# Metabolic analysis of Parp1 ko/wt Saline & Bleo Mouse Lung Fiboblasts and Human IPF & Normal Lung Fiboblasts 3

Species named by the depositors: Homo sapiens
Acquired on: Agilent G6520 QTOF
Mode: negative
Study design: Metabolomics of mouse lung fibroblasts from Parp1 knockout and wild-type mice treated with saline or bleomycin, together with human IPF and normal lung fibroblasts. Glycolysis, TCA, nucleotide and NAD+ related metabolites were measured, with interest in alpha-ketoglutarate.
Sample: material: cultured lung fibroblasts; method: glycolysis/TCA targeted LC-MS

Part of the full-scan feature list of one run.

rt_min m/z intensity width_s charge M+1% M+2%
16.94 71.014 1.7e3 12 - - -
16.96 135.029 2.8e3 17 - - -
16.96 256.235 1.9e3 189 - - -
16.97 133.014 3.8e4 13 1 7 -
16.97 236.987 2.1e3 19 - - -
16.99 115.003 7.6e3 14 1 8 -
17.04 586.093 1.9e3 15 - - -
17.06 261.056 1.3e3 10 - - -
17.09 229.011 6.8e3 15 1 7 -
17.11 171.006 2.5e3 11 - - -
17.11 691.974 1.5e3 224 - - -
17.12 265.041 2.2e3 16 - - -
17.16 289.031 3.5e3 15 - - -
17.16 96.969 2.7e3 17 - - -
17.17 259.021 3.6e4 16 1 7 -
17.17 519.049 2.0e3 11 - - -
17.17 336.997 1.5e3 11 - - -
17.17 138.976 1.4e3 10 - - -
17.19 316.978 1.8e3 16 - - -
17.19 146.044 1.5e3 10 - - -
17.19 332.952 1.4e3 16 - - -
17.19 198.999 1.3e3 18 - - -
17.22 606.071 1.1e4 12 1 21 7
17.24 959.989 3.0e3 7 - - -
17.24 288.947 2.9e3 8 - - -
17.24 807.989 1.9e3 11 - - -
17.27 322.043 3.2e3 14 - - -
17.31 565.046 7.6e3 13 1 20 7
17.39 425.079 2.3e3 15 - - -
17.44 346.054 1.8e4 13 - - -
17.46 229.014 1.3e3 7 - - -
17.49 347.058 2.4e3 14 - - -
17.49 165.020 1.7e3 14 - - -
17.51 323.028 6.0e3 14 - - -
17.51 275.087 2.1e3 8 - - -
17.52 323.026 5.4e3 14 - - -
17.52 605.998 1.7e3 52 - - -
17.52 827.985 1.7e3 49 - - -
17.52 1176.235 1.4e3 20 - - -
17.54 121.030 2.1e3 17 - - -
17.56 288.910 1.7e3 12 - - -
17.59 288.908 1.5e3 20 - - -
17.59 275.090 1.3e3 8 - - -
17.61 984.005 1.4e3 84 - - -
17.62 275.086 1.2e3 7 - - -
17.69 112.937 1.6e3 12 - - -
17.71 176.938 1.5e3 13 - - -
17.74 234.913 3.4e3 12 - - -
17.74 96.969 1.5e3 15 - - -
17.76 312.892 2.6e3 9 - - -
17.76 252.923 1.9e3 12 - - -
17.76 606.004 1.4e3 7 - - -
17.77 174.947 9.9e3 19 - - -
17.77 294.880 1.3e3 11 - - -
17.81 558.062 1.4e3 20 - - -
17.84 229.011 1.5e3 36 - - -
17.94 288.909 1.9e3 21 - - -
17.96 234.920 1.4e3 65 - - -
18.04 210.930 3.2e3 30 - - -
18.09 984.000 1.3e3 24 - - -
18.09 261.060 1.3e3 32 - - -
18.12 258.920 1.5e3 26 - - -
18.14 136.891 4.9e3 16 - - -
18.14 135.894 1.9e3 13 - - -
18.14 116.927 1.7e3 17 - - -
18.16 134.893 1.4e4 16 - - -
18.16 194.905 9.7e3 16 1 16 -
18.16 272.883 2.1e3 17 - - -
18.17 176.894 1.4e3 17 - - -
18.22 305.065 2.6e3 14 2 31 -
18.22 649.097 2.2e3 12 1 24 25
18.22 633.124 1.7e3 16 1 32 -
18.24 611.142 1.8e4 15 1 27 15
18.29 258.921 1.6e3 8 - - -
18.37 362.049 7.7e3 13 1 14 -
18.37 171.136 1.2e3 30 - - -
18.39 288.908 1.9e3 25 - - -
18.44 173.959 1.4e3 9 - - -
18.46 706.997 1.4e3 7 - - -
18.52 174.953 1.9e3 8 - - -
18.64 249.036 2.0e3 50 - - -
18.67 306.075 1.5e3 35 - - -
18.74 384.995 1.3e3 14 - - -
18.77 347.039 2.1e4 15 1 13 -
18.77 343.071 3.9e3 18 - - -
18.86 174.952 1.9e3 16 - - -
18.89 288.909 1.7e3 10 - - -
18.96 261.057 1.6e3 80 - - -
18.96 194.909 1.5e3 10 - - -
18.96 984.005 1.2e3 48 - - -
19.01 959.988 1.9e3 31 - - -
19.01 174.954 1.4e3 10 - - -
19.09 174.951 1.6e3 8 - - -
19.09 425.090 1.5e3 18 - - -
19.11 197.039 8.9e3 16 - - -
19.12 111.008 3.7e3 16 - - -
19.16 191.019 6.8e4 16 1 8 -
19.16 293.995 2.4e3 18 - - -
19.17 294.992 9.3e3 18 1 15 -
19.17 411.076 2.1e3 17 1 24 -
19.21 372.970 1.8e3 20 - - -
19.27 173.003 2.3e3 17 - - -
19.27 129.019 2.1e3 21 - - -
19.31 249.037 2.0e3 11 - - -
19.47 248.971 2.7e3 101 - - -
19.47 174.954 1.6e3 5 - - -
19.52 306.075 1.2e3 55 - - -
19.69 173.956 1.5e3 20 - - -
19.76 487.283 1.3e3 120 - - -
19.82 174.956 1.4e3 7 - - -
19.86 194.905 1.5e3 43 - - -
19.89 426.020 2.6e3 16 1 17 -
19.96 283.263 3.8e3 313 - - -
19.96 249.037 2.1e3 10 - - -
20.06 174.954 1.7e3 48 - - -
20.11 173.957 1.5e3 50 - - -
20.11 261.057 1.5e3 139 - - -
20.19 249.037 2.1e3 22 - - -
20.19 336.897 1.3e3 75 - - -
20.32 136.936 1.7e3 57 - - -
20.32 306.078 1.3e3 9 - - -
20.42 338.988 4.5e3 13 1 10 -
20.52 174.955 2.0e3 16 - - -
20.54 136.934 1.4e3 10 - - -
20.57 330.917 1.6e3 86 - - -
20.61 959.991 2.6e3 5 - - -
20.62 487.284 1.3e3 74 - - -
20.67 249.036 2.2e3 124 - - -
20.72 209.934 1.2e3 49 - - -
20.74 249.038 1.6e3 11 - - -
20.76 785.977 2.0e3 4 - - -
20.76 896.015 1.5e3 21 - - -
20.79 336.897 1.5e3 26 - - -
20.84 208.934 9.5e3 564 - - -
20.92 330.918 1.8e3 4 - - -
21.06 984.004 1.2e3 111 - - -
21.11 234.921 1.4e3 165 - - -
21.14 306.074 1.3e3 79 - - -
21.17 880.020 1.4e4 873 1 21 -
21.17 896.016 2.0e3 6 - - -
21.17 780.026 1.6e3 264 1 26 -
21.17 691.972 1.6e3 30 - - -
21.17 857.973 1.5e3 39 - - -
21.26 233.923 1.5e3 93 - - -
21.26 256.235 1.3e3 115 - - -
21.42 233.923 1.6e3 58 - - -
21.44 248.971 1.6e3 39 - - -
21.49 286.910 4.1e3 243 - - -
21.66 174.952 2.1e3 10 - - -
21.72 288.909 2.4e3 217 - - -
21.72 194.905 1.2e3 14 - - -
21.87 248.970 1.3e3 9 - - -
22.01 119.135 1.2e3 9 - - -
22.11 306.075 1.3e3 47 - - -
22.12 257.924 1.6e3 78 - - -
22.19 209.934 1.4e3 74 - - -
22.21 232.924 7.5e3 473 - - -
22.44 332.914 1.4e3 7 - - -
22.47 248.971 1.3e3 90 - - -
22.49 194.904 1.2e3 10 - - -
22.59 261.059 1.3e3 18 - - -
22.62 261.056 1.2e3 25 - - -
22.71 155.946 1.4e3 79 - - -
22.74 210.930 4.4e3 468 - - -
22.76 174.954 2.4e3 73 - - -
22.76 257.923 1.7e3 47 - - -
22.76 157.122 1.4e3 46 - - -
22.81 249.037 1.3e3 27 - - -
22.91 249.035 1.4e3 18 - - -
22.92 780.031 1.3e3 7 - - -
22.97 288.909 1.8e3 128 - - -
23.02 984.004 1.4e3 51 - - -
23.17 306.074 1.5e3 82 - - -
23.27 259.920 1.3e3 141 - - -
23.31 249.035 1.4e3 14 - - -
23.32 691.973 1.5e3 58 - - -
23.36 330.917 2.9e3 336 1 30 -
23.36 257.924 1.7e3 46 - - -
23.37 258.920 5.6e3 347 - - -
23.39 286.911 3.4e3 145 - - -
23.47 233.923 1.2e3 96 - - -
23.61 174.955 2.9e3 253 - - -
23.64 249.037 1.4e3 79 - - -
23.76 312.907 2.9e3 242 - - -
23.77 233.925 1.3e3 8 - - -
23.84 314.906 1.5e3 57 - - -
23.89 261.057 1.6e3 79 - - -
23.97 257.924 1.6e3 102 - - -
24.02 332.915 1.6e3 166 - - -
24.09 173.957 2.6e3 180 - - -
24.14 234.921 1.6e3 71 - - -
24.16 959.993 3.2e3 19 - - -
24.16 807.982 2.0e3 7 - - -
24.16 1042.041 1.9e3 42 - - -
24.26 1062.017 3.1e3 455 - - -
24.34 314.906 1.5e3 130 - - -
24.36 292.890 1.3e3 37 - - -
24.39 336.897 3.0e3 313 - - -
24.39 285.098 1.2e3 77 - - -
24.47 691.973 1.2e3 82 - - -
